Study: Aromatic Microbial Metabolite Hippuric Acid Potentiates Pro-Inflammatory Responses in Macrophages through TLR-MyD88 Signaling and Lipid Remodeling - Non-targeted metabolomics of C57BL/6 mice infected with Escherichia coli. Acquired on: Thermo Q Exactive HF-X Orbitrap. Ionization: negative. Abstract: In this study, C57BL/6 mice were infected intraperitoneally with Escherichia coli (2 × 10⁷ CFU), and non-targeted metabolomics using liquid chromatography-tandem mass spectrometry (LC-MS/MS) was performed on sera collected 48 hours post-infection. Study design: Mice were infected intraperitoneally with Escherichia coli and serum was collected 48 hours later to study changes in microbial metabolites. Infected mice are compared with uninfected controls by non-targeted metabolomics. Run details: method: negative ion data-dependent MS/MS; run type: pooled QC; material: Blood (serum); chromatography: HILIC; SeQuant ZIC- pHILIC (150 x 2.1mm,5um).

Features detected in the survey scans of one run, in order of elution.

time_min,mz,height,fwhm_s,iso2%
4.62,84.0091,1.7e6,10,-
4.62,237.0916,8.4e5,31,-
4.62,338.9652,5.6e5,29,-
4.62,235.9951,3.4e5,15,-
4.64,91.0286,1.5e6,20,-
4.64,89.0312,7.6e5,8,-
4.64,169.0982,5.7e5,76,-
4.64,581.3302,4.2e5,38,-
4.65,85.0295,1.4e6,10,-
4.68,163.1128,2.2e6,6,-
4.68,76.9700,8.6e5,13,-
4.69,186.0456,5.6e6,4,-
4.69,89.0311,6.9e5,8,-
4.69,89.0181,5.1e5,9,-
4.72,87.0452,2.3e6,7,-
4.72,191.0198,2.2e6,4,-
4.72,306.0581,7.2e5,21,-
4.74,75.0087,5.3e6,12,-
4.74,112.9855,3.0e6,4,-
4.74,143.1077,2.4e6,24,-
4.74,129.0193,2.1e6,60,-
4.74,155.0098,1.8e6,30,-
4.74,105.9894,1.3e6,66,-
4.74,161.0627,1.2e6,4,-
4.74,172.9578,9.0e5,5,-
4.74,160.8927,3.3e5,119,-
4.75,138.0196,2.3e6,16,-
4.75,360.9984,6.0e5,23,-
4.75,181.0507,4.6e5,18,-
4.78,342.9876,7.3e5,20,-
4.80,243.0624,5.1e6,18,-
4.80,294.8312,5.5e5,30,-
4.80,372.1051,4.3e5,17,-
4.80,134.0490,3.3e5,17,-
4.84,134.8948,2.8e6,4,-
4.87,112.9856,3.2e6,8,-
4.87,91.0220,2.1e6,5,-
4.87,369.0612,9.7e5,16,-
4.87,213.0154,3.6e5,15,-
4.88,219.1755,3.9e6,28,-
4.88,114.9340,2.2e6,15,-
4.88,161.9136,1.7e6,10,-
4.88,118.9268,1.2e6,71,-
4.88,224.9168,9.9e5,23,-
4.88,76.9700,9.4e5,17,-
4.91,117.9286,5.0e6,20,-
4.91,227.9607,3.2e6,33,-
4.91,84.0091,1.8e6,17,-
4.91,245.0780,8.8e5,17,-
4.91,254.9352,6.7e5,27,-
4.91,144.0302,6.4e5,42,-
4.91,135.8947,4.9e5,17,-
4.91,89.0314,3.9e5,8,-
4.93,114.9341,2.2e6,4,-
4.93,158.9503,1.8e6,16,-
4.93,115.9445,1.1e6,14,-
4.93,99.9258,4.5e5,43,-
4.94,91.0220,2.1e6,4,-
4.94,221.9461,4.4e5,13,-
4.94,213.0154,3.2e5,12,-
4.96,134.8947,5.4e6,11,-
4.96,228.9607,3.2e5,33,-
4.97,114.9340,2.0e6,5,-
4.97,126.9871,5.8e5,28,-
4.97,118.9181,5.7e5,87,-
4.99,101.0608,1.6e6,24,-
4.99,89.0261,6.4e5,13,-
4.99,104.0182,5.1e5,16,-
4.99,135.9709,4.4e5,106,-
4.99,89.0311,3.2e5,13,-
5.00,91.0220,2.0e6,5,-
5.00,136.8916,1.8e6,17,-
5.00,236.0049,4.2e5,100,-
5.01,118.9268,1.1e6,49,-
5.01,121.0254,3.7e5,14,-
5.03,134.8948,3.9e6,4,-
5.03,119.0349,1.4e6,43,-
5.04,75.0087,5.7e6,9,-
5.04,164.0717,4.0e6,4,-
5.04,112.9856,3.5e6,10,-
5.04,135.0662,3.4e6,6,-
5.04,187.0420,2.9e6,5,-
5.04,135.0312,1.9e6,8,-
5.04,105.9894,1.5e6,12,-
5.04,193.0717,1.3e6,7,-
5.04,212.0024,1.1e6,4,-
5.04,409.2365,7.6e5,5,-
5.04,556.3263,7.2e5,4,-
5.04,186.0456,6.9e5,5,-
5.04,241.2175,5.5e5,165,-
5.04,580.3265,5.0e5,4,-
5.04,435.2518,4.5e5,5,-
5.04,433.2363,3.8e5,4,-
5.04,265.1480,3.3e5,121,-
5.07,116.9262,3.6e5,16,-
5.09,90.0277,2.1e6,5,-
5.09,101.0608,1.6e6,3,-
5.10,76.9700,9.1e5,5,-
5.12,143.1077,2.4e6,9,-
5.12,157.1234,2.1e6,11,-
5.12,193.0718,1.8e6,8,-
5.12,269.2488,3.8e5,146,-
5.13,219.1755,3.5e6,5,-
5.13,135.0663,3.1e6,14,-
5.13,138.0196,2.4e6,35,-
5.13,101.0608,1.6e6,10,-
5.15,90.0277,2.1e6,8,-
5.15,174.0989,1.7e6,5,-
5.15,85.9996,1.4e6,130,-
5.15,213.0154,3.5e5,9,-
5.16,249.0076,5.5e5,19,-
5.18,103.0400,5.4e6,11,-
5.18,171.1391,1.5e6,59,-
5.19,143.1077,2.6e6,28,-
5.19,85.0295,9.5e5,5,-
5.21,76.9701,9.6e5,6,-
5.22,115.0764,1.9e6,21,-
5.24,87.0452,2.0e6,14,-
5.24,84.0091,1.7e6,15,-
5.24,90.0277,1.7e6,6,-
5.25,174.0989,4.4e6,6,-
5.26,91.0221,2.0e6,3,-
5.29,163.1129,2.2e6,23,-
5.29,157.1234,2.1e6,12,-
5.29,87.0452,2.1e6,18,-
5.29,146.0459,2.1e6,12,-
5.29,196.0728,1.1e6,23,-
5.31,117.9287,3.0e6,14,-
5.31,105.9894,1.4e6,4,-
5.31,325.1845,4.3e5,160,-
5.32,219.1756,3.8e6,23,-
5.32,131.0349,4.6e5,25,-
5.34,147.0451,1.0e6,12,24
5.37,263.9971,3.8e5,19,-
5.38,146.0459,2.1e6,31,-
5.38,101.0608,1.7e6,13,-
5.38,95.9801,8.1e5,147,-
5.41,115.9207,1.3e6,17,-
5.41,173.0956,4.3e5,21,-
5.41,213.0155,3.1e5,31,-
5.43,124.9914,2.8e6,3,-
5.43,189.0405,1.0e6,36,-
5.43,85.0295,9.6e5,5,-
5.44,147.0452,8.9e5,10,-
5.46,115.0764,1.8e6,7,-
5.49,138.0196,2.4e6,5,-
5.49,101.0608,1.4e6,7,-
5.52,73.0295,9.3e5,95,-
5.53,187.0725,4.7e6,21,-
5.53,91.0221,2.0e6,10,-
5.53,134.8946,1.3e6,19,-
5.53,286.9979,7.4e5,21,-
5.55,87.0452,1.7e6,5,-
5.55,76.9701,9.5e5,41,-
5.56,219.1756,3.5e6,4,-
5.58,105.9894,1.7e6,18,-
5.59,194.9059,5.7e6,38,-
5.59,93.0346,5.7e6,4,-
5.59,128.0353,5.2e6,4,-
5.59,117.9287,2.8e6,6,-
5.59,87.0452,1.7e6,7,-
5.59,272.8835,1.1e6,37,-
5.59,195.9059,8.3e5,41,-
5.64,93.0346,5.7e6,4,-
5.64,84.0091,1.8e6,19,-
5.65,129.0193,1.4e6,25,-
5.67,112.9856,2.5e6,29,-
5.68,143.9156,8.3e5,4,-
5.70,93.0346,5.8e6,13,-
5.70,75.0088,5.3e6,9,-
5.73,80.9168,3.8e6,5,-
5.73,78.9189,3.3e6,5,-
5.73,110.0359,3.3e5,14,-
5.74,226.0835,4.3e5,14,-
5.76,75.0088,5.0e6,23,-
5.78,87.0452,1.6e6,15,-
5.80,101.0608,1.4e6,15,-
5.81,179.8443,1.0e6,7,-
5.83,91.0221,2.0e6,15,-
5.83,84.0091,1.8e6,15,-
5.84,128.0353,3.6e6,4,-
5.84,105.9894,1.9e6,4,-
5.84,89.0255,4.0e5,7,-
5.86,178.0722,2.9e6,7,-
5.86,138.0197,2.4e6,7,-
5.86,221.0668,8.3e5,42,-
5.86,252.9355,3.1e5,27,-
5.87,93.0346,5.3e6,4,-
5.87,142.9172,4.3e6,8,-
5.87,116.0717,1.8e6,7,-
5.89,179.8443,1.4e6,4,-
5.89,137.1045,1.1e6,5,-
5.90,128.0353,3.2e6,16,-
5.90,138.0197,2.4e6,4,-
5.92,178.8468,5.5e5,31,-
5.93,143.9156,1.2e6,4,-
5.93,176.8498,6.7e5,34,-
5.96,93.0346,5.5e6,10,-
5.96,219.1756,3.8e6,155,-
5.96,179.8444,1.8e6,13,-
